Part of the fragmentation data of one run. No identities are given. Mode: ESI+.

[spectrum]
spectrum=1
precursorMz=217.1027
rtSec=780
        MZ   Relative
=====================
   103.992         41
   105.062         36
   115.003         38
   159.087         38
   165.072         36
   173.089         36
   174.115         41
   199.121         46
   200.123         37
   215.149        100

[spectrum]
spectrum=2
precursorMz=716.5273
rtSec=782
        MZ   Relative
=====================
   263.242         32
   328.849         32
   347.114         35
   376.972         29
   387.227         31
   575.503        100
   576.504         71
   577.494         29
   635.872         29
   647.547         38

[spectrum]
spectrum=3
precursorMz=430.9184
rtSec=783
        MZ   Relative
=====================
   156.979         43
   158.960         74
   174.148         38
   226.942         35
   240.229         35
   311.289        100
   411.230         48
   423.815         28
   428.423         34
   429.324         47

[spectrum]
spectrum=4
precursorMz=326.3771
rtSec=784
        MZ   Relative
=====================
    52.003          9
   107.966         12
   119.079         10
   133.129          9
   135.111          9
   166.966          8
   261.138          9
   284.071          9
   324.171          9
   326.373        100

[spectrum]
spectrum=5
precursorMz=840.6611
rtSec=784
        MZ   Relative
=====================
   158.955         15
   177.064         14
   226.944         16
   279.081         59
   297.093        100
   298.097         26
   409.221         16
   410.221         16
   638.478         19
   838.574         14

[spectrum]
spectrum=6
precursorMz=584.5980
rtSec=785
        MZ   Relative
=====================
   145.116         28
   146.086         28
   150.010         27
   151.143         28
   187.111         36
   243.062         28
   367.089         27
   537.009         28
   581.374         27
   584.591        100

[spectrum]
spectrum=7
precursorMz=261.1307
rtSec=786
        MZ   Relative
=====================
   133.900         44
   147.062         42
   175.058        100
   218.999         41
   245.119         39
   246.115         40
   248.132         68
   249.131         36
   251.030         39
   261.133         39

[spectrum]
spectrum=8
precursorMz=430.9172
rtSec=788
        MZ   Relative
=====================
   124.994         40
   158.958         52
   173.123         38
   189.983         43
   227.024         37
   254.833         34
   260.001         39
   267.042         38
   311.288        100
   405.229         34

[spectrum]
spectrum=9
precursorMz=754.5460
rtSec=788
        MZ   Relative
=====================
   164.004         42
   184.069        100
   226.946         19
   401.935         24
   565.515         26
   566.526         20
   613.514         25
   614.510         26
   694.515         33
   754.547         36

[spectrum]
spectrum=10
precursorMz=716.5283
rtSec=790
        MZ   Relative
=====================
    63.888         13
   184.069         85
   185.069         22
   226.961         12
   306.268         19
   313.268         13
   575.503        100
   576.508         55
   577.510         19
   578.528         16

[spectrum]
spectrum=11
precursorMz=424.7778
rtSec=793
        MZ   Relative
=====================
   250.938         68
   272.932         50
   317.142         48
   337.205         49
   339.219         64
   343.192         80
   344.193         53
   345.213         89
   361.201        100
   388.217         62

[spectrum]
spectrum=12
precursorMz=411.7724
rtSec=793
        MZ   Relative
=====================
    48.909         21
   184.068         29
   186.918         18
   194.046         19
   253.203         17
   337.203         27
   344.205         18
   345.206         33
   358.227         28
   363.225        100

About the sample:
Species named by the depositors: Bacteria
Acquired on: maXis
Health: cystic fibrosis
Method: maXis LC-MS/MS
Medium: artificial sputum medium
Material: bacterial culture
Study: CF sputum bacterial isolates
